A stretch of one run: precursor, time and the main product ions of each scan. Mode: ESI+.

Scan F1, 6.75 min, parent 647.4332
m/z                   Relative intensity
184.0721              3
249.1479              2
270.3220              3
273.1695              2
313.6810              2
406.3375              2
586.4418              3
627.4559              3
643.8963              2
644.4297              3
645.3996              2
645.4429              3
645.5011              2
647.4326              100

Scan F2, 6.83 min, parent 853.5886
m/z                   Relative intensity
85.1037               1
184.0695              1
353.2939              1
376.1618              1
383.2805              1
436.3436              1
489.3661              1
497.3443              1
849.5550              2
849.6277              2
850.5518              3
850.6235              2
851.5115              2
853.5867              100

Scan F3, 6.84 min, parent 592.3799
m/z                   Relative intensity
89.0594               6
133.0838              5
177.1099              5
199.1247              4
221.1392              5
243.1470              3
483.2872              3
581.3893              4
581.8887              4
589.3311              3
589.4282              46
589.9033              9
590.4307              16
592.3802              100

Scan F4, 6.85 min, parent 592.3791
m/z                   Relative intensity
85.1021               3
89.0596               5
133.0855              2
155.0961              4
177.1108              2
221.1397              3
254.1398              2
581.3761              3
581.8914              6
589.4310              62
589.9051              5
590.4291              25
590.5150              3
592.3790              100

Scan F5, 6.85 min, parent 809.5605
m/z                   Relative intensity
165.1273              1
184.0678              1
244.0479              1
321.7116              1
324.2869              1
390.2681              1
407.2628              1
731.4425              1
790.5641              1
805.5292              3
805.6127              1
806.5369              2
807.5292              2
809.5596              100

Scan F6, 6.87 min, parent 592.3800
m/z                   Relative intensity
133.0853              4
141.1644              3
221.1354              4
243.1502              3
308.2227              2
374.2658              3
411.3553              3
581.3957              3
582.3781              3
589.4293              80
589.8652              5
589.9019              8
590.4285              31
592.3826              100

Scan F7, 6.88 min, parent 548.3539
m/z                   Relative intensity
89.0598               6
133.0843              6
166.0876              2
177.1151              3
210.1131              2
232.1283              2
333.1898              1
393.3466              1
537.3639              2
537.8635              2
545.3993              27
545.8719              4
546.4029              11
548.3531              100

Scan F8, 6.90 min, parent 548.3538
m/z                   Relative intensity
89.0592               5
133.0837              4
188.1021              3
232.1262              2
243.1534              2
439.2538              2
515.8549              2
537.3608              5
537.8593              3
538.3752              2
545.4033              35
545.8792              4
546.4000              12
548.3555              100

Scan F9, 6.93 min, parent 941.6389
m/z                   Relative intensity
89.0598               1
937.6832              4
938.6921              2
941.6396              100

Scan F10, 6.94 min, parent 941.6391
m/z                   Relative intensity
89.0609               1
937.6801              3
938.6866              2
939.6831              1
941.6390              100

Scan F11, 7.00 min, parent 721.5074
m/z                   Relative intensity
721.5074              100

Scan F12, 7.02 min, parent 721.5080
m/z                   Relative intensity
718.5566              1
721.5082              100

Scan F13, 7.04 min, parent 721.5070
m/z                   Relative intensity
721.5079              100

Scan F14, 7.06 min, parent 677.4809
m/z                   Relative intensity
677.4814              100

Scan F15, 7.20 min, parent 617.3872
m/z                   Relative intensity
89.0605               9
133.0862              9
166.0897              5
177.1129              8
188.1036              5
210.1183              4
221.1368              4
245.9356              4
475.9971              5
540.0079              7
615.3854              9
615.4393              5
615.7289              12
617.3817              100

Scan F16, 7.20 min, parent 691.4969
m/z                   Relative intensity
89.0571               2
115.0778              1
157.0449              1
184.0724              2
292.1880              1
347.3200              1
369.2876              1
379.2845              1
391.2922              1
505.3481              2
601.3573              1
688.4656              2
689.4207              2
691.4965              100

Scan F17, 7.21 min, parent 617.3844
m/z                   Relative intensity
89.0581               6
133.0840              6
144.0756              6
166.0891              9
177.1102              7
245.9336              6
287.9481              5
393.9699              6
540.0068              10
558.0144              6
615.3780              7
615.4546              5
615.7281              14
617.3822              100

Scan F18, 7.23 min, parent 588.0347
m/z                   Relative intensity
89.0597               10
102.0673              3
133.0851              8
144.0751              5
166.0894              8
177.1115              6
188.1008              6
210.1209              3
232.1293              3
584.8837              6
585.3857              4
586.0252              6
586.3742              12
588.0319              100

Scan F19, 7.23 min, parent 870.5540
m/z                   Relative intensity
87.0446               2
89.0582               3
133.0855              4
177.1123              3
221.1348              1
283.2643              7
313.3073              1
446.3345              3
866.5936              1
867.5493              3
867.6115              2
868.0743              12
868.5782              16
870.5519              100

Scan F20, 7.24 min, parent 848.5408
m/z                   Relative intensity
133.0854              3
177.1122              1
221.1407              1
265.1653              1
283.2627              4
284.2701              1
424.3473              1
815.5295              1
837.5457              1
838.0439              1
845.5324              1
846.0618              17
846.5671              20
848.5393              100

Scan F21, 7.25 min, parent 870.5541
m/z                   Relative intensity
89.0603               4
133.0867              4
166.0913              1
177.1111              1
283.2608              7
313.3036              1
388.2862              1
446.3354              6
447.3317              1
866.6172              1
867.6051              8
868.0764              11
868.5840              16
870.5522              100

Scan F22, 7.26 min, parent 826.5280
m/z                   Relative intensity
89.0607               2
133.0867              4
177.1119              2
221.1398              2
283.2621              6
313.3126              1
793.5237              1
815.5338              2
822.5584              1
823.5203              2
823.5690              4
824.0487              18
824.5485              19
826.5255              100

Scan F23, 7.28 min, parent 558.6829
m/z                   Relative intensity
85.1017               6
89.0580               8
133.0852              14
144.0744              5
166.0880              7
177.1116              7
188.1055              4
199.1241              5
210.1180              5
333.1833              4
551.6843              4
556.6750              4
557.0212              9
558.6812              100

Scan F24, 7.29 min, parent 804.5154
m/z                   Relative intensity
89.0585               2
133.0850              3
177.1106              3
184.0762              1
221.1391              1
283.2622              8
284.2668              2
551.3087              1
771.5096              1
793.5251              1
801.5085              1
802.0348              12
802.5368              14
804.5128              100

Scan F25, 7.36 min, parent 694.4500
m/z                   Relative intensity
89.0595               5
133.0850              5
155.1002              1
177.1126              4
199.1250              2
221.1377              3
283.2644              2
367.1091              3
683.4574              1
683.9603              1
691.4940              6
691.9694              11
692.4725              11
694.4479              100

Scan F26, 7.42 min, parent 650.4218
m/z                   Relative intensity
89.0603               2
133.0841              3
144.0751              1
177.1123              3
188.0990              1
221.1416              2
617.4194              1
639.4322              3
639.9381              2
647.4113              2
647.4698              1
647.9446              13
648.4457              9
650.4214              100

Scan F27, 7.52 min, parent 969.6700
m/z                   Relative intensity
89.0597               1
965.7172              3
966.7228              1
969.6699              100

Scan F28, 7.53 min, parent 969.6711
m/z                   Relative intensity
89.0588               1
523.3609              1
965.7192              3
966.7156              1
967.7123              1
969.6709              100

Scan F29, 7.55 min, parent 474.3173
m/z                   Relative intensity
80.0546               4
89.0606               14
133.0859              9
155.0977              5
177.1112              6
199.1259              4
221.1362              4
265.1674              3
269.2837              2
309.2757              3
351.2060              3
471.3096              2
471.8091              2
474.3165              100

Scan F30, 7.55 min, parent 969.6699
m/z                   Relative intensity
523.3589              1
965.7169              3
966.7187              1
967.6745              1
969.6706              100

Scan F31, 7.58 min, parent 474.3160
m/z                   Relative intensity
89.0593               4
95.0886               2
102.0651              2
155.1052              1
178.1212              3
221.1385              2
351.2043              2
427.3607              2
455.3672              2
457.3718              2
463.3262              3
471.3387              3
471.8132              3
474.3171              100

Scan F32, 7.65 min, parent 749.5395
m/z                   Relative intensity
747.5219              1
749.5391              100

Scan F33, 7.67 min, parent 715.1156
m/z                   Relative intensity
89.0593               5
133.0853              9
144.0756              4
177.1124              4
324.1829              3
333.1903              3
377.2101              3
700.0903              3
701.3905              3
707.4515              4
712.7759              4
713.1254              17
713.4658              32
715.1152              100

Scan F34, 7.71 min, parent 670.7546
m/z                   Relative intensity
133.0866              5
155.1021              3
166.0898              3
177.1109              9
188.1031              3
210.1175              3
232.1283              4
254.1411              3
663.4260              4
663.7596              4
667.4453              3
667.5075              2
669.1031              16
670.7523              100

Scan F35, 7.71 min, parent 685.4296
m/z                   Relative intensity
89.0604               7
133.0865              6
166.0897              3
177.1126              7
188.1063              4
232.1321              4
235.7880              4
276.1541              5
463.2470              3
682.4575              3
683.4402              6
683.4858              3
683.7717              14
685.4288              100

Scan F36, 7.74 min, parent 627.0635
m/z                   Relative intensity
89.0580               5
133.0853              6
166.0892              5
177.1114              4
188.1024              3
210.1127              3
221.1363              3
232.1312              4
619.3987              3
619.7382              3
624.0295              5
625.0751              8
625.4111              9
627.0617              100

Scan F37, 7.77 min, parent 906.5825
m/z                   Relative intensity
89.0611               1
133.0871              1
144.0748              1
177.1115              1
311.2895              1
312.2981              1
333.1929              1
627.0573              1
873.5829              2
874.0807              1
904.1043              8
904.1848              1
904.6035              10
906.5809              100

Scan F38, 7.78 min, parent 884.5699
m/z                   Relative intensity
87.0455               1
89.0583               3
133.0854              3
221.1358              1
287.1778              1
333.1862              1
851.5598              1
852.0656              1
879.5945              1
880.6057              12
881.6032              4
882.0889              12
882.5931              15
884.5683              100

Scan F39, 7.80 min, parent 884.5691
m/z                   Relative intensity
89.0601               2
133.0859              1
177.1114              1
333.1896              1
421.2487              1
851.5592              1
852.0563              2
879.6058              2
880.6044              49
881.6074              21
882.0934              8
882.4918              1
882.5942              13
884.5683              100

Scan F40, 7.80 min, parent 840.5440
m/z                   Relative intensity
89.0581               2
133.0856              2
177.1114              2
199.1224              1
221.1373              1
243.1510              1
265.1631              1
808.0393              1
829.5499              1
836.5790              15
837.5811              7
838.0641              16
838.5664              19
840.5415              100

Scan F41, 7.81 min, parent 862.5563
m/z                   Relative intensity
89.0597               3
133.0840              2
177.1110              2
221.1371              1
265.1652              1
311.2957              2
312.2981              2
829.5522              1
830.0590              1
858.5995              1
859.5818              1
860.0760              10
860.5811              11
862.5549              100

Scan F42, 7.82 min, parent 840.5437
m/z                   Relative intensity
87.0431               1
89.0595               3
133.0850              2
177.1115              2
221.1389              1
807.5352              1
808.0380              1
808.5444              1
829.5518              1
836.5787              38
837.5807              16
838.0654              12
838.5670              19
840.5421              100

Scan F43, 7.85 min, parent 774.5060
m/z                   Relative intensity
89.0599               3
117.0901              1
133.0847              4
177.1119              4
199.1263              1
221.1387              2
265.1652              2
311.2949              1
312.2979              1
763.5137              1
764.0148              1
772.0257              15
772.5262              15
774.5026              100

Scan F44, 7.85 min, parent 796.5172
m/z                   Relative intensity
89.0591               1
133.0854              3
177.1114              3
221.1371              1
265.1642              1
309.1905              1
764.0153              1
764.5166              1
786.0260              1
792.5535              25
793.5577              12
794.0375              10
794.5413              13
796.5163              100

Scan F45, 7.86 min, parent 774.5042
m/z                   Relative intensity
89.0598               2
117.0902              1
133.0854              3
177.1117              3
199.1249              1
221.1375              2
243.1508              1
265.1628              1
341.3418              1
741.9979              1
763.5159              1
772.0240              17
772.5258              16
774.5021              100

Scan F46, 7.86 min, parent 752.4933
m/z                   Relative intensity
89.0593               3
117.0898              1
133.0847              4
177.1116              4
221.1375              2
243.1544              1
265.1659              1
741.4983              1
741.9978              1
748.5268              18
749.5289              11
750.0135              10
750.5165              10
752.4899              100

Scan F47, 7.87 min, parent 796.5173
m/z                   Relative intensity
89.0600               3
117.0911              1
133.0850              3
177.1134              1
221.1400              1
265.1637              1
763.5125              2
764.0159              2
786.0266              1
792.5529              26
793.5524              10
794.0379              13
794.5425              13
796.5153              100

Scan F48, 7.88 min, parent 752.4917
m/z                   Relative intensity
89.0596               3
133.0854              3
177.1115              4
221.1379              2
243.1514              1
265.1656              2
719.4868              1
741.4937              1
742.0021              1
748.5261              11
749.5283              7
750.0115              13
750.5133              12
752.4888              100

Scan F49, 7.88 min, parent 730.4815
m/z                   Relative intensity
89.0595               4
133.0849              5
177.1116              5
199.1257              1
221.1372              3
243.1493              2
265.1646              1
312.2977              1
385.3654              1
719.4865              1
719.9858              1
727.9985              10
728.4986              9
730.4767              100

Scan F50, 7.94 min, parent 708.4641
m/z                   Relative intensity
89.0607               2
117.0899              1
133.0848              2
177.1119              2
199.1247              1
221.1371              1
276.1546              1
697.4747              2
697.9733              2
704.5028              1
705.5045              2
705.9861              11
706.4865              9
708.4633              100

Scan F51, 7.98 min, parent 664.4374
m/z                   Relative intensity
89.0592               2
133.0852              3
177.1118              3
188.1022              1
199.1232              1
221.1372              1
380.2807              1
631.4304              1
631.9368              1
653.4460              2
653.9500              2
661.9600              8
662.4609              7
664.4380              100

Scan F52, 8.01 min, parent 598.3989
m/z                   Relative intensity
89.0593               3
133.0851              5
155.0981              1
177.1112              4
199.1259              2
221.1393              3
232.1291              1
265.1634              1
461.2650              1
587.4070              3
587.9086              2
595.9194              6
596.4236              4
598.3975              100

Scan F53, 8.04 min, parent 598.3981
m/z                   Relative intensity
89.0596               2
133.0848              2
166.0901              1
177.1122              1
188.1025              2
210.1138              1
243.1489              1
336.2585              1
565.3989              1
587.4069              2
587.9090              1
595.9204              4
596.4235              3
598.3976              100

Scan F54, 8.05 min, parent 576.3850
m/z                   Relative intensity
89.0592               2
133.0851              2
144.0769              1
166.0889              1
177.1112              2
188.1011              1
221.1391              1
254.1428              1
439.2541              1
565.3929              2
565.8971              2
573.9051              3
574.4077              3
576.3848              100

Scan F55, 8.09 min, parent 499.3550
m/z                   Relative intensity
85.1022               24
89.0587               92
133.0853              100
144.0756              56
166.0895              78
177.1094              42
188.1021              80
210.1147              37
221.1411              16
254.1435              22
373.2162              37
373.7148              25
377.2170              19
499.3562              16

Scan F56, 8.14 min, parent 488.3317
m/z                   Relative intensity
89.0601               3
117.0935              1
133.0866              2
144.0796              1
166.0879              1
177.1129              1
188.1021              2
210.1124              1
265.1655              1
351.2002              2
477.3352              1
477.8402              1
486.3752              1
488.3318              100

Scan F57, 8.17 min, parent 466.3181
m/z                   Relative intensity
89.0632               3
90.0619               2
133.0842              4
177.1075              4
226.1437              2
228.1867              2
311.3130              2
329.1846              2
420.3688              2
438.2369              2
463.0224              2
463.4470              2
464.5217              2
466.3217              100

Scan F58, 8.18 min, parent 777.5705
m/z                   Relative intensity
773.6165              1
777.5706              100

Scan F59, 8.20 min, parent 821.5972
m/z                   Relative intensity
817.6460              1
821.5967              100

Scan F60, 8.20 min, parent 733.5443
m/z                   Relative intensity
732.4938              1
732.5294              1
733.5429              100

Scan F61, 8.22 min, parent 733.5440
m/z                   Relative intensity
731.5326              1
733.5446              100

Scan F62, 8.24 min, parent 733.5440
m/z                   Relative intensity
731.5206              1
733.5442              100

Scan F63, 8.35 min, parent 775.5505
m/z                   Relative intensity
99.0805               33
117.0900              23
157.1239              14
186.1245              13
215.1455              38
233.1665              15
273.1863              30
286.8669              19
302.7090              18
505.3413              15
619.4038              18
622.4207              13
772.5352              15
773.5437              100

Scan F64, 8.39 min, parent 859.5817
m/z                   Relative intensity
108.0863              7
123.0380              7
204.1613              7
310.2317              8
371.2496              9
429.3726              54
430.3789              8
523.3529              7
659.1365              7
855.5629              14
856.5866              12
857.6232              13
858.0598              9
859.5892              100

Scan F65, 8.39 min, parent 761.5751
m/z                   Relative intensity
87.0441               11
117.0923              5
135.1160              6
166.1261              6
175.1385              11
211.0938              5
398.8695              4
503.2799              6
678.4712              5
707.5240              5
743.5556              5
758.5049              11
759.5286              9
761.5730              100

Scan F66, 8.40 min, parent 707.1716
m/z                   Relative intensity
89.0593               16
117.0934              12
143.1126              9
225.0468              10
267.0046              10
356.0765              10
372.0934              15
373.1045              16
703.5330              17
704.4481              9
704.5249              20
704.9854              9
705.5034              18
707.1718              100

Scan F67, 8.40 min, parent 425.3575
m/z                   Relative intensity
81.0708               9
95.0823               10
121.0986              16
135.1166              23
173.1299              12
175.1116              22
192.1384              9
197.1328              13
227.1444              15
383.3533              13
393.3486              19
407.3626              12
411.3522              14
425.3566              100

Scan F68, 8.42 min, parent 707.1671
m/z                   Relative intensity
157.1063              8
195.1067              8
266.9959              8
301.0594              11
302.0425              7
335.8894              8
355.0839              8
471.3357              9
703.4960              11
703.5490              15
704.1122              8
704.5155              9
705.4709              13
707.1680              100

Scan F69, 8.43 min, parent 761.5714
m/z                   Relative intensity
99.0827               5
117.0940              7
162.9090              3
171.0672              4
175.1319              7
184.0681              3
195.1474              4
233.1847              4
308.2011              4
757.5463              5
757.9929              4
759.4880              7
759.5389              11
761.5725              100

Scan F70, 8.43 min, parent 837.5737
m/z                   Relative intensity
101.0971              5
282.2066              5
300.2327              6
309.1983              6
464.3014              7
679.4645              5
758.5159              5
833.4891              7
833.5799              8
833.8932              6
834.5815              8
835.0978              6
835.6061              18
837.5714              100

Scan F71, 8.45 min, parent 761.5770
m/z                   Relative intensity
117.0889              8
166.1306              8
175.1324              6
233.1746              5
429.2871              5
596.4955              4
757.5513              4
758.4935              6
758.5682              4
759.4180              4
759.4543              4
759.5432              14
759.6248              4
761.5698              100

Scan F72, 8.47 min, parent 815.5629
m/z                   Relative intensity
117.0894              3
137.1087              3
175.1311              6
204.1568              4
233.1738              4
431.2747              2
730.4990              2
812.5500              3
812.5910              3
813.0720              3
813.1103              3
813.2151              2
813.5767              8
815.5591              100

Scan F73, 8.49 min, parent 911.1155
m/z                   Relative intensity
162.9915              15
195.1251              18
205.9365              12
321.1012              11
541.3883              10
642.3986              10
715.4808              11
722.4836              11
812.1697              12
906.8441              11
907.6829              33
908.6721              41
909.6096              19
911.1254              100

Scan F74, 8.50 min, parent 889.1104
m/z                   Relative intensity
101.0964              18
108.0821              11
157.1237              12
175.1285              18
293.1679              11
320.7314              11
331.8782              11
359.2075              10
506.3654              11
521.3703              11
575.3779              11
878.1360              12
886.6335              17
889.1046              100

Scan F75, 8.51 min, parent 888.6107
m/z                   Relative intensity
87.0432               10
175.1379              7
229.1149              6
233.1681              9
273.2244              9
325.2175              6
468.3518              6
627.4362              8
809.4501              8
884.5813              11
885.5659              15
885.6354              8
886.6218              9
888.6088              100

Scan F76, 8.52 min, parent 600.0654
m/z                   Relative intensity
99.0953               9
175.1318              10
186.1395              12
195.1471              10
305.2099              12
307.2430              10
504.5743              10
587.3823              11
596.7329              12
597.3840              24
597.4335              29
598.4155              22
598.4416              21
600.0677              100

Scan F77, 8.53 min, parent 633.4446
m/z                   Relative intensity
108.0877              21
211.0932              30
330.2585              16
387.2050              10
403.2514              13
415.3063              11
419.3073              11
629.7502              15
630.0812              42
630.4110              11
630.4512              14
631.3555              21
631.4443              20
633.4528              100

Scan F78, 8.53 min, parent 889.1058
m/z                   Relative intensity
117.0908              15
166.1284              12
175.1350              13
259.1747              8
349.2531              8
408.9429              9
804.5244              9
853.5182              8
885.5959              11
885.6647              9
886.1079              10
887.1303              13
887.5926              11
889.1079              100

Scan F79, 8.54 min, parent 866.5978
m/z                   Relative intensity
108.0844              10
175.1319              19
186.1263              15
224.1695              10
233.1743              17
621.4141              12
786.0712              10
862.5922              17
862.9540              11
863.6412              49
864.1198              14
864.5865              11
864.6431              35
866.5952              100

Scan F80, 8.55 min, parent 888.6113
m/z                   Relative intensity
117.0921              16
166.1300              7
186.1240              7
233.0749              8
291.2142              7
349.7648              6
616.2649              7
801.5347              8
816.5734              6
855.6075              6
884.6258              7
886.0953              7
886.6161              12
888.6116              100

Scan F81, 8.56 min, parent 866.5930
m/z                   Relative intensity
89.0664               5
157.1250              6
173.0943              4
175.1295              9
233.1772              10
291.2172              6
320.7275              4
331.2301              5
530.2350              4
862.6080              4
863.6552              24
864.1240              7
864.6368              8
866.5950              100

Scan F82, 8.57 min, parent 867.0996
m/z                   Relative intensity
101.0950              8
115.0723              5
117.0891              8
175.1344              14
233.1821              8
273.1961              7
354.2718              5
562.8996              5
621.4048              6
863.6353              15
864.1107              8
864.6420              12
865.5863              20
867.0942              100

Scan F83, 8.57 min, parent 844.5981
m/z                   Relative intensity
87.0448               56
99.0801               41
117.0873              100
157.1045              50
205.0646              35
233.1758              62
521.3853              42
569.3794              39
621.4282              54
776.5316              39
790.8629              35
841.5994              40
842.5641              36
842.6286              61

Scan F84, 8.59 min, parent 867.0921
m/z                   Relative intensity
88.0571               4
99.0816               5
117.0920              6
186.1300              7
233.1712              6
241.1129              5
302.2091              5
451.3524              5
807.5107              5
863.6392              23
864.1061              11
864.6250              15
865.5529              10
867.0946              100

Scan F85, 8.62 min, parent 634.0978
m/z                   Relative intensity
117.0902              24
166.1237              17
175.1341              25
343.2032              15
467.1284              14
610.6973              17
630.4874              14
631.3802              24
631.4337              20
631.4601              26
631.6542              17
632.4210              14
632.4666              16
634.0927              100

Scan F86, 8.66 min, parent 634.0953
m/z                   Relative intensity
87.0401               10
99.0779               16
108.0855              9
137.1007              9
146.1076              9
186.1239              9
217.1601              9
250.2199              9
253.8612              14
308.7852              9
617.4590              15
631.4348              16
632.4230              12
634.0952              100

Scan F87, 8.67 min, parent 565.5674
m/z                   Relative intensity
162.9084              11
215.1469              17
228.8173              15
244.1644              21
248.1644              13
281.2959              25
282.2795              70
309.3238              15
310.3126              89
311.3142              25
380.2381              17
409.2592              13
563.3790              14
565.5698              100

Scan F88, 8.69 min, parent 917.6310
m/z                   Relative intensity
184.0832              8
192.0706              9
204.1528              8
230.1080              8
278.1905              8
339.1458              9
621.4162              9
623.4422              10
861.5847              14
869.4990              12
914.5926              11
914.6782              9
915.6400              17
917.6207              100

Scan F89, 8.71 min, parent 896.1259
m/z                   Relative intensity
115.0729              11
117.0902              14
173.0798              7
197.1446              7
316.1956              7
407.7930              7
549.3493              10
553.3929              7
559.0481              9
839.2649              7
858.6201              8
893.6409              8
894.5568              8
896.1187              100

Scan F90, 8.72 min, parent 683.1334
m/z                   Relative intensity
81.0355               100
87.0446               72
89.0594               57
108.0834              83
166.1283              52
175.1339              62
239.8304              76
273.1895              55
313.1709              52
591.3977              55
653.4379              52
679.4588              74
681.4529              81
681.5578              84

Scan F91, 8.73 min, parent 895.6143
m/z                   Relative intensity
204.1570              6
323.1748              7
331.2375              6
413.3594              7
476.8407              6
543.9989              6
548.1375              6
561.4268              5
586.4272              5
892.6637              6
893.1382              7
893.5898              8
893.6484              13
895.6176              100
